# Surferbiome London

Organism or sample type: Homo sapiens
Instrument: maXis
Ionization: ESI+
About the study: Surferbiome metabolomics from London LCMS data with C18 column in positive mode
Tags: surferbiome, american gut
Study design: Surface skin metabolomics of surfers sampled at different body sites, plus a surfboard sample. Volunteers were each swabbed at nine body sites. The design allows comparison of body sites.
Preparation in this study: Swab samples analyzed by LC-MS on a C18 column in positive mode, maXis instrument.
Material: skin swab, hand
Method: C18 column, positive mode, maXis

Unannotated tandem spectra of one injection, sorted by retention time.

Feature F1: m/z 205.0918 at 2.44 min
205.0906 | 100
188.1102 | 23
151.0757 | 22
183.0795 | 22
187.0975 | 19
194.0946 | 17
169.0894 | 14
183.1211 | 13
197.0804 | 13
152.0648 | 13
149.0974 | 12
97.1008 | 12
142.0975 | 12
98.0670 | 11
124.1002 | 11
173.0757 | 11
99.0834 | 11
143.1120 | 11

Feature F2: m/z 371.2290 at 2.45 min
371.2300 | 100
133.0869 | 89
177.1138 | 51
89.0602 | 41
283.1815 | 20
178.1175 | 14
327.2003 | 11
133.1075 | 10
200.1257 | 10
239.1519 | 9
265.1602 | 9
128.0689 | 9
134.0899 | 9
221.1394 | 9
111.0852 | 8
171.0524 | 8
209.0791 | 8
327.0790 | 8

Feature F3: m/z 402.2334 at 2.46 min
385.2109 | 100
103.0398 | 58
177.1122 | 41
133.0872 | 40
402.2372 | 31
90.0588 | 31
386.2143 | 30
215.1390 | 27
263.1180 | 22
287.1529 | 20
175.1006 | 19
257.1323 | 19
85.0294 | 19
178.0750 | 19
244.0842 | 19
192.7843 | 18
149.0568 | 18
161.1035 | 18

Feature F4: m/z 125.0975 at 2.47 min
125.0960 | 100
107.0863 | 29
106.9323 | 15
113.0380 | 14
108.0618 | 13
109.0290 | 12
97.0265 | 11
83.0522 | 11
108.9107 | 8

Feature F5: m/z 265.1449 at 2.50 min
265.1450 | 100
111.0447 | 16
193.0859 | 13
159.0826 | 12
249.1097 | 12
187.1078 | 11
96.0499 | 10
161.0972 | 9
247.1326 | 8
217.1256 | 7
201.1295 | 7
175.1137 | 7
229.1196 | 7
183.0979 | 6
235.1486 | 6
125.0588 | 6
127.0787 | 6
139.0454 | 6

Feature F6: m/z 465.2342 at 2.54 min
153.1313 | 100
265.1459 | 42
135.1182 | 36
133.0510 | 26
107.0852 | 23
267.1548 | 22
265.1015 | 20
169.1218 | 18
367.1041 | 17
138.0720 | 16
215.1004 | 16
255.1266 | 16
154.1353 | 16
237.0341 | 16
247.1289 | 16
257.1673 | 16
172.1408 | 16
266.1552 | 16

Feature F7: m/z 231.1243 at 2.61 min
231.1240 | 100
195.1014 | 60
111.0810 | 49
209.0763 | 49
167.1075 | 41
160.0758 | 34
213.1127 | 32
222.0924 | 31
146.9559 | 30
156.1068 | 30
158.0800 | 29
200.0892 | 29
213.1691 | 27
95.0861 | 27
168.1401 | 27
197.1153 | 27
171.1070 | 25
185.1189 | 25

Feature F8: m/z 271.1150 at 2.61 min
271.1163 | 100
226.1306 | 37
153.0864 | 36
85.0441 | 31
235.1262 | 30
115.0782 | 29
219.1006 | 29
101.0642 | 28
141.0914 | 27
155.1016 | 27
98.0691 | 27
127.1012 | 27
255.1265 | 27
247.0332 | 26
181.0665 | 26
165.1326 | 25
128.0757 | 25
262.1291 | 25

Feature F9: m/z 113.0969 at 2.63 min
95.0879 | 100
113.0975 | 79
76.8987 | 16
95.0510 | 15
96.0858 | 12
93.0711 | 10

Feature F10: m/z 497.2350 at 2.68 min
497.2357 | 100
337.1062 | 10
495.2434 | 10
267.1524 | 7
271.0966 | 7
137.0603 | 6
268.1535 | 5
338.1021 | 4
299.1906 | 4
136.0843 | 4
237.0930 | 4
339.1268 | 4
453.1994 | 4
260.0953 | 4
309.1284 | 4
179.0895 | 4
168.1140 | 4
394.9003 | 4

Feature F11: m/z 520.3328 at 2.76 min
520.3346 | 100
503.3071 | 89
133.0866 | 50
504.3117 | 22
177.1137 | 21
89.0606 | 13
221.1370 | 6
505.3103 | 6
219.1039 | 5
134.0871 | 4
131.0702 | 3
265.1588 | 3
175.1031 | 3

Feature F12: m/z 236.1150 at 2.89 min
159.0660 | 100
236.1149 | 25
219.1068 | 22
134.0539 | 17
136.1181 | 17
220.1072 | 17
226.0948 | 16
160.0743 | 14
177.1109 | 14
138.0535 | 13
189.0298 | 13
230.1451 | 13
93.0732 | 12
201.1530 | 12
199.1288 | 12
110.1215 | 11
174.1184 | 11
218.1534 | 11

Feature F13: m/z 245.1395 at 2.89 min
245.1401 | 100
171.1091 | 35
125.0985 | 34
209.1560 | 30
211.1376 | 30
187.0807 | 25
227.1297 | 25
151.0677 | 23
209.1195 | 23
223.0860 | 23
183.1060 | 23
191.1038 | 22
153.0914 | 22
113.0613 | 22
79.9300 | 19
119.0333 | 19
226.1535 | 19
81.0714 | 19

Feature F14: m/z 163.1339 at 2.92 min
105.0350 | 100
107.0714 | 44
151.0677 | 33
127.0765 | 26
160.0766 | 24
101.1007 | 17
147.1174 | 17
103.0522 | 16
98.1044 | 15
125.0410 | 15
131.0056 | 14
100.9942 | 14
163.1359 | 14
89.0611 | 13
123.0815 | 13
155.0034 | 13
97.0343 | 10
113.9698 | 10

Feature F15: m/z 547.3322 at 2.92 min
337.1042 | 100
547.3275 | 40
233.0780 | 28
338.1088 | 22
177.1143 | 21
181.0573 | 17
441.2661 | 17
217.1520 | 16
178.1186 | 16
177.0499 | 15
283.1901 | 12
410.2599 | 12
343.0872 | 12
415.7055 | 11
133.0659 | 11
227.1314 | 11
365.2098 | 11
491.2524 | 11

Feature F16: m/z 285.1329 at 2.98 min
285.1327 | 100
143.1090 | 15
97.0677 | 9
137.0991 | 9
153.1013 | 9
249.1472 | 9
125.0978 | 8
269.1394 | 7
209.0678 | 7
281.1818 | 7
139.0831 | 6
252.1555 | 6
263.1183 | 6
207.1093 | 6
215.0220 | 6
188.1090 | 6
151.1118 | 6
267.2182 | 6

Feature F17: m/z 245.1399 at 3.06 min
245.1396 | 100
198.1839 | 45
125.0964 | 44
227.1301 | 35
211.1379 | 29
221.1216 | 28
201.1477 | 25
167.1079 | 24
133.1117 | 23
107.0874 | 22
149.1326 | 21
97.0985 | 21
154.1236 | 20
137.0950 | 20
107.0516 | 19
184.1448 | 19
189.1087 | 19
151.0737 | 18

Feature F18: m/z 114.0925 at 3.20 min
114.0935 | 100
86.0608 | 10
103.9035 | 9
96.0810 | 7

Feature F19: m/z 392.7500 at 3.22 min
133.0888 | 100
177.1124 | 88
221.1386 | 38
89.0618 | 31
265.1633 | 29
233.0827 | 27
199.1198 | 24
102.0691 | 23
391.2084 | 20
155.1014 | 18
123.0861 | 16
216.1545 | 15
243.1512 | 15
384.2424 | 15
377.3218 | 14
131.0719 | 13
80.0664 | 12
161.0810 | 12

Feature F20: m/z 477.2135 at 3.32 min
267.1228 | 100
297.1511 | 95
233.0813 | 59
279.1389 | 59
267.1575 | 40
265.1434 | 35
298.1575 | 34
280.1447 | 25
237.0940 | 17
251.1142 | 16
133.0867 | 13
85.0292 | 13
107.0475 | 13
99.0447 | 12
97.0305 | 12
315.1651 | 12
372.1876 | 12
281.1473 | 11

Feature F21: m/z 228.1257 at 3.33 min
149.0618 | 100
211.0994 | 40
105.0350 | 17
150.0651 | 7
212.1024 | 5
181.1262 | 4
191.1093 | 4
209.1537 | 3

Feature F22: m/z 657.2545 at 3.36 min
181.0512 | 100
343.1033 | 28
182.0552 | 15
199.0623 | 12
325.0974 | 6
326.0975 | 6
344.1019 | 5
183.0631 | 4
211.0739 | 4
253.1443 | 4
104.1104 | 3
127.0395 | 3
140.0506 | 3
307.0731 | 3
538.1798 | 3
211.1624 | 3

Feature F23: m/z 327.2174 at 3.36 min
99.0479 | 100
118.0879 | 90
109.0627 | 87
327.2199 | 84
125.0950 | 83
309.2047 | 82
91.0546 | 75
145.1018 | 71
230.1101 | 71
325.2019 | 68
143.1069 | 67
195.1070 | 63
193.1212 | 62
325.1549 | 61
149.0842 | 56
215.0860 | 55
291.1987 | 55
187.1432 | 52

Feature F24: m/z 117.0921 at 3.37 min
117.0923 | 100
89.0611 | 12
87.0464 | 8
75.0500 | 8
99.0420 | 6
81.0714 | 5

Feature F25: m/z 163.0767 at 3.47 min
163.0766 | 100
105.0328 | 50
87.0446 | 19
107.0371 | 19
109.0870 | 18
106.0419 | 18
148.9068 | 17
135.1190 | 17
151.0687 | 16
145.0869 | 14
146.0198 | 13
84.9615 | 13
141.9268 | 4

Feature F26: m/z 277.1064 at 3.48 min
277.1073 | 100
105.0679 | 18
191.0904 | 14
178.0803 | 11
179.0765 | 11
233.1385 | 9
118.0873 | 8
144.0974 | 8
190.1985 | 8
218.1491 | 7
232.1759 | 7
140.1258 | 7
95.0511 | 7
213.0471 | 7
237.1393 | 7
211.0786 | 7
155.0678 | 7
199.0773 | 6

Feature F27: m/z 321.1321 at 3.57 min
321.1326 | 100
304.1939 | 14
125.1054 | 12
234.1153 | 11
249.1537 | 10
217.1226 | 9
157.0668 | 9
166.0981 | 8
181.0476 | 8
282.7502 | 8
120.0818 | 8
136.9996 | 8
148.1003 | 8
127.0818 | 8
220.0999 | 8
278.1728 | 8
145.1085 | 8
139.1162 | 7

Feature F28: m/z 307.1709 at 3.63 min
307.1697 | 100
131.0502 | 86
107.0511 | 41
173.0952 | 32
132.0552 | 22
187.1152 | 22
183.0943 | 20
147.0767 | 17
274.1361 | 16
276.8582 | 15
107.0663 | 15
108.0535 | 14
213.1295 | 14
105.0718 | 13
107.0824 | 13
291.2017 | 13
157.0657 | 13
244.1794 | 13

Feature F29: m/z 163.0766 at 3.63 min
163.0779 | 100
105.0333 | 78
140.0623 | 36
84.0880 | 23
135.0799 | 23
143.9924 | 22
139.9799 | 18
127.0944 | 17
126.0612 | 15

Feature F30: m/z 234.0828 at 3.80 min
234.0816 | 100
107.0947 | 20
89.0836 | 16
88.0733 | 16
97.0009 | 16
147.0762 | 15
219.0806 | 15
224.0724 | 15
128.0755 | 14
216.1277 | 14
161.0907 | 13
113.0907 | 12
198.0863 | 12
138.1070 | 12
213.0788 | 12
106.0997 | 11
215.0711 | 11
193.0795 | 11

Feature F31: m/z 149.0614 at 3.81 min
149.0607 | 100
105.0346 | 15
74.9208 | 2
113.9676 | 2
112.0173 | 2
132.0085 | 2
133.1323 | 2
106.0383 | 2
108.9977 | 2
129.9768 | 2
100.9701 | 2
88.0229 | 2
117.8691 | 1
133.0635 | 1
134.0145 | 1
139.0735 | 1
131.0509 | 1
103.9156 | 1

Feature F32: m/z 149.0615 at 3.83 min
149.0616 | 100
105.0355 | 13
106.0407 | 4
128.1254 | 3
93.0732 | 3
114.0295 | 2
109.0643 | 2
127.0364 | 2
77.0367 | 2
81.0429 | 2
133.0386 | 2
139.1043 | 2
121.0961 | 2
127.8398 | 2
76.1095 | 2
82.9183 | 2
99.9681 | 2
132.1185 | 2

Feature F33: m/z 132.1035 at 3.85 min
132.1016 | 100
86.0971 | 87
101.9897 | 13
114.9355 | 12
90.0584 | 7

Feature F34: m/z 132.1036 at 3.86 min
86.0983 | 100
132.1017 | 77
87.1017 | 25
80.9910 | 14
124.9301 | 14
105.0741 | 13
90.0433 | 8

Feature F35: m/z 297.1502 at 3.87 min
279.1436 | 100
297.1498 | 76
281.1719 | 73
252.2111 | 67
237.0907 | 52
131.0695 | 49
95.0893 | 48
212.0852 | 48
283.1019 | 46
125.0635 | 45
193.0607 | 43
153.0891 | 43
261.1541 | 43
277.2207 | 43
279.1901 | 43
174.0713 | 42
182.1678 | 42
252.1777 | 42

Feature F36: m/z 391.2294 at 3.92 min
231.1227 | 100
373.2262 | 97
262.1204 | 75
245.1395 | 72
217.1441 | 65
171.1026 | 63
389.2417 | 52
233.0799 | 51
355.2159 | 49
203.1306 | 49
218.1485 | 34
246.1430 | 33
167.1060 | 33
111.0800 | 31
227.1295 | 31
232.1279 | 31
374.2313 | 30
214.1187 | 29

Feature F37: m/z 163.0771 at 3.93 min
163.0770 | 100
105.0348 | 49
106.0363 | 5
143.0756 | 2

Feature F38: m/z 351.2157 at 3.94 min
351.2130 | 100
244.0925 | 26
211.1278 | 21
197.0248 | 18
258.1214 | 18
149.1327 | 17
114.0961 | 17
306.1840 | 17
246.1061 | 17
333.2053 | 16
349.1952 | 16
155.1124 | 16
167.1044 | 15
246.2277 | 15
333.3043 | 15
334.1961 | 15
154.1384 | 14
335.2727 | 14

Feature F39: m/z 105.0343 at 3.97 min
105.0348 | 100
98.0907 | 5

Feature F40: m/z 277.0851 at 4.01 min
277.0869 | 100
191.0837 | 43
275.1608 | 34
233.1360 | 28
264.1476 | 26
261.1483 | 26
182.1139 | 25
266.0540 | 24
225.1780 | 24
111.0475 | 23
108.0969 | 22
241.1474 | 22
243.2144 | 21
164.0742 | 21
243.0811 | 20
259.2116 | 20
258.0979 | 20
95.0841 | 19

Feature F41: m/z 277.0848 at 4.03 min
277.0833 | 100
191.0886 | 31
82.0660 | 30
234.1384 | 27
179.0871 | 27
141.0923 | 25
261.1932 | 25
214.0900 | 25
206.1632 | 24
259.1411 | 24
124.0450 | 23
125.0988 | 23
247.0956 | 23
189.1281 | 22
215.0188 | 22
85.0697 | 21
259.0899 | 21
203.0808 | 21

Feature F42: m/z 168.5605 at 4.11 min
105.0342 | 100
157.0546 | 51
111.0159 | 20
166.0564 | 19
115.0092 | 19
106.0429 | 18
131.0054 | 18
127.0069 | 16
167.0590 | 16
111.0851 | 16
139.0453 | 15
167.0230 | 15
125.0698 | 14
151.0773 | 14
151.0321 | 13
150.1149 | 12
110.9782 | 11
112.9851 | 10

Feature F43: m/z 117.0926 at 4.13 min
116.1092 | 100
117.0958 | 70
117.0678 | 32

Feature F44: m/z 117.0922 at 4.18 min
88.0717 | 100
115.0528 | 59

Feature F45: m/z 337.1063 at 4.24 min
337.1067 | 100
335.1865 | 10
235.1355 | 9
163.0801 | 9
172.1148 | 8
335.2180 | 8
239.1528 | 7
175.1191 | 7
217.2077 | 6
220.1031 | 6
330.2179 | 6
151.0836 | 6
105.0362 | 6
257.0909 | 6
95.0919 | 5
179.1564 | 5
193.0687 | 5
301.1266 | 5

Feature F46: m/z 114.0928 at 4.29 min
114.0926 | 100
85.0771 | 10
95.0493 | 8
97.0638 | 7

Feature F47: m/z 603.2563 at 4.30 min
365.1352 | 100
261.1131 | 16
149.0575 | 14
363.1841 | 13
366.1383 | 13
209.1552 | 11
589.3353 | 11
430.6845 | 10
366.1687 | 10
327.1961 | 10
124.0805 | 9
193.1599 | 9
471.1988 | 9
118.0831 | 9
415.2479 | 9
168.1136 | 9
368.2202 | 9
518.6732 | 9

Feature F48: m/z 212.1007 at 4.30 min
149.0615 | 100
105.0347 | 32
150.0651 | 18
195.1407 | 7
195.1181 | 5
106.0381 | 4
126.1014 | 4
155.1619 | 4
163.0319 | 3
167.1080 | 3
193.0881 | 3
131.0921 | 3
144.0021 | 3
79.1003 | 3

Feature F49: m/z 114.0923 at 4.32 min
114.0922 | 100
96.0820 | 10

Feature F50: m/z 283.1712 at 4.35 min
107.0508 | 100
283.1716 | 65
189.1293 | 23
108.0528 | 9
147.0810 | 6
133.0669 | 6
190.1309 | 4

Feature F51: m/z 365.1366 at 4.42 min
365.1352 | 100
348.2120 | 17
363.2228 | 15
153.1036 | 14
121.1047 | 13
237.0235 | 12
168.0781 | 12
131.0488 | 12
159.0788 | 11
233.0896 | 11
183.1400 | 11
210.0719 | 11
162.1118 | 11
249.0430 | 10
283.1549 | 10
128.0712 | 10
113.0972 | 10
227.0881 | 10

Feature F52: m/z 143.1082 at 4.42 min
143.1073 | 100
126.1013 | 29
125.0980 | 16
101.0981 | 14
75.0672 | 14

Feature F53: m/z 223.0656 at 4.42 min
223.0652 | 100
130.0607 | 46
159.0762 | 40
189.1308 | 40
180.0968 | 40
93.0194 | 39
192.0921 | 39
131.0920 | 38
133.0292 | 38
139.1181 | 38
105.0393 | 38
207.1402 | 38
137.0904 | 37
166.0765 | 35
185.0875 | 34
190.9967 | 34
135.0891 | 33
207.0340 | 33

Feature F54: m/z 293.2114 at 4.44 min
293.2126 | 100
277.2171 | 91
275.2002 | 78
127.0787 | 69
259.1379 | 57
152.1090 | 55
97.0695 | 54
173.1202 | 50
175.0927 | 46
268.1265 | 45
151.1079 | 43
146.1112 | 42
123.0837 | 41
149.0622 | 41
179.0046 | 41
189.1217 | 41
193.1597 | 41
163.0750 | 40

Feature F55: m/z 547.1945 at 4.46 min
337.1051 | 100
338.1091 | 23
233.0772 | 16
303.1615 | 8
335.1881 | 7
146.0948 | 7
511.3325 | 6
184.0854 | 5
155.1048 | 5
270.1941 | 5
159.7965 | 4
169.0846 | 4
293.1731 | 4
165.0941 | 4
310.1723 | 4
358.1815 | 4
139.0735 | 4
332.9214 | 4

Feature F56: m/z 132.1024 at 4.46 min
132.1030 | 100
86.0989 | 45
97.0127 | 17
97.1067 | 16
97.9941 | 16
76.0868 | 13
87.1003 | 10

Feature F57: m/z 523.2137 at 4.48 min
523.2136 | 100
463.1919 | 24
521.3393 | 22
227.1186 | 14
201.1254 | 14
521.3069 | 13
261.1105 | 12
403.1656 | 12
339.0828 | 12
464.1977 | 11
105.0779 | 11
487.2725 | 11
223.0676 | 10
405.1858 | 10
486.2725 | 9
270.1841 | 9
209.0461 | 9
184.0770 | 9

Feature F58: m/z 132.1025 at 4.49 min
132.1037 | 100
86.0975 | 82
120.0262 | 38
98.0177 | 31
113.9675 | 28
109.0412 | 20

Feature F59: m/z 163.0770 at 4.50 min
105.0340 | 100
163.0772 | 81
106.0375 | 16
124.0627 | 10
118.0312 | 9
123.0418 | 9
144.0020 | 8
91.0532 | 8
139.9800 | 8
145.0703 | 8
121.1025 | 7
97.9411 | 6
144.0187 | 4

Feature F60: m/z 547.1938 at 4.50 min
337.1059 | 100
338.1071 | 26
233.0802 | 22
335.1825 | 13
545.3176 | 10
357.1480 | 7
97.1048 | 7
475.3027 | 7
511.2878 | 6
177.0922 | 6
177.1160 | 6
284.1560 | 6
193.0742 | 6
339.1154 | 6
215.1413 | 6
277.1394 | 6
143.0708 | 6
183.1454 | 6

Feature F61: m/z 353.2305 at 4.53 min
353.2295 | 100
351.2216 | 54
107.0866 | 21
351.1776 | 17
260.9009 | 16
335.0942 | 16
109.1024 | 15
253.1512 | 15
335.2140 | 14
221.1157 | 14
227.1420 | 14
230.1267 | 14
261.2189 | 14
137.0648 | 13
149.0623 | 13
155.1061 | 13
185.0740 | 13
219.1809 | 13

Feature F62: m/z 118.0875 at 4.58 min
118.0860 | 100
82.7932 | 16
99.0121 | 8

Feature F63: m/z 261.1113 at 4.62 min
261.1106 | 100
106.0878 | 16
88.0784 | 5
199.1696 | 4
147.1150 | 4
195.0139 | 3
109.1018 | 3
89.0837 | 3
204.0256 | 3
237.1027 | 3
106.0237 | 3
210.1585 | 3
169.0822 | 3
214.0872 | 3
217.0701 | 3
253.1507 | 3
107.0870 | 2
187.0861 | 2

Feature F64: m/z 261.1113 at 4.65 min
261.1106 | 100
106.0862 | 9
195.0171 | 9
227.1629 | 6
199.1690 | 6
245.1436 | 6
160.0630 | 6
205.1539 | 5
172.0025 | 5
185.0577 | 5
97.0852 | 5
237.0596 | 5
99.0785 | 4
251.8963 | 4
186.0108 | 4
226.2171 | 4
251.0790 | 4
202.1639 | 4

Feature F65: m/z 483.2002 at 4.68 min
261.1108 | 100
262.1124 | 24
109.0640 | 14
465.2824 | 12
99.0490 | 11
81.9434 | 11
267.1570 | 11
147.1050 | 10
200.0634 | 10
329.2065 | 10
195.1176 | 9
330.2099 | 9
409.1848 | 9
351.2847 | 9
337.1636 | 9
189.1250 | 9
177.0495 | 8
179.1064 | 8

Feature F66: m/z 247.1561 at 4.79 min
89.0246 | 100
145.0864 | 72
146.0922 | 23
201.1521 | 12
173.1571 | 11
167.1467 | 10
135.0327 | 10
220.0590 | 9
117.0173 | 9
149.0989 | 9
151.1081 | 9
215.1124 | 9
202.1105 | 8
99.0163 | 8
90.0281 | 8
228.0960 | 8
111.0853 | 8
133.0660 | 8

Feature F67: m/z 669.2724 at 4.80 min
669.2737 | 100
667.3486 | 50
353.0768 | 41
185.1310 | 22
666.4113 | 22
177.0977 | 22
281.1618 | 21
609.2463 | 21
289.1779 | 21
309.1410 | 20
240.1521 | 20
169.1004 | 19
287.1656 | 19
423.2297 | 18
667.4363 | 18
353.2051 | 18
239.1489 | 17
454.2578 | 17

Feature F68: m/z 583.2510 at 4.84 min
337.1075 | 100
338.1108 | 34
335.2210 | 19
269.1407 | 14
581.3194 | 14
267.1609 | 6
447.7402 | 5
579.6571 | 5
337.2346 | 5
549.3429 | 5
580.3541 | 5
339.1793 | 5
133.1029 | 5
336.2249 | 4
109.0679 | 4
185.9381 | 4
270.1409 | 4
287.1653 | 4

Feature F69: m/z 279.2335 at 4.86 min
279.2347 | 100
147.1175 | 31
233.1369 | 22
204.0892 | 20
163.0320 | 18
240.1181 | 17
263.1762 | 17
205.1542 | 17
124.0185 | 17
149.0624 | 17
161.1465 | 16
121.0261 | 15
139.0724 | 15
242.8365 | 15
113.0601 | 15
181.0907 | 15
183.0999 | 14
137.1266 | 14

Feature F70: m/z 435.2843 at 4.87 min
435.2781 | 100
433.2538 | 64
139.0489 | 37
433.2061 | 27
285.1389 | 25
157.0858 | 23
415.1994 | 23
420.2903 | 23
234.0852 | 22
334.0982 | 22
404.1111 | 22
426.7621 | 21
265.0953 | 20
213.0473 | 20
271.0513 | 20
229.1419 | 19
225.1152 | 19
430.0620 | 19

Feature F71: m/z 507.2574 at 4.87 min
261.1113 | 100
262.1086 | 24
505.2646 | 19
505.3176 | 13
267.1559 | 13
227.1332 | 13
504.3431 | 12
369.2446 | 11
123.0861 | 10
505.2803 | 10
233.0753 | 9
400.6818 | 9
471.2723 | 9
100.1112 | 9
260.2242 | 9
171.1097 | 8
143.1090 | 8
207.1006 | 8

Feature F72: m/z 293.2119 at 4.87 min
275.1970 | 100
93.0732 | 93
123.0780 | 81
155.1090 | 67
155.0877 | 63
135.0800 | 62
81.0708 | 58
111.1152 | 55
160.9901 | 53
176.1044 | 53
150.1273 | 50
163.0421 | 50
149.0551 | 49
178.1389 | 49
274.1134 | 49
99.0490 | 48
230.1993 | 47
233.1312 | 47

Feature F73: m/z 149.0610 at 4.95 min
149.0609 | 100
105.0347 | 15
102.0316 | 5
105.9683 | 4
130.0198 | 3
130.9076 | 3
105.0596 | 2
105.9355 | 2

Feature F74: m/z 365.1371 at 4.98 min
365.1389 | 100
331.2839 | 28
363.1815 | 19
347.2144 | 18
254.1323 | 17
325.1860 | 16
363.3067 | 16
139.0386 | 15
109.0644 | 15
251.1622 | 15
111.1168 | 14
349.2467 | 14
245.0503 | 14
263.0538 | 14
124.1116 | 13
261.1197 | 13
226.0830 | 13
251.2000 | 13
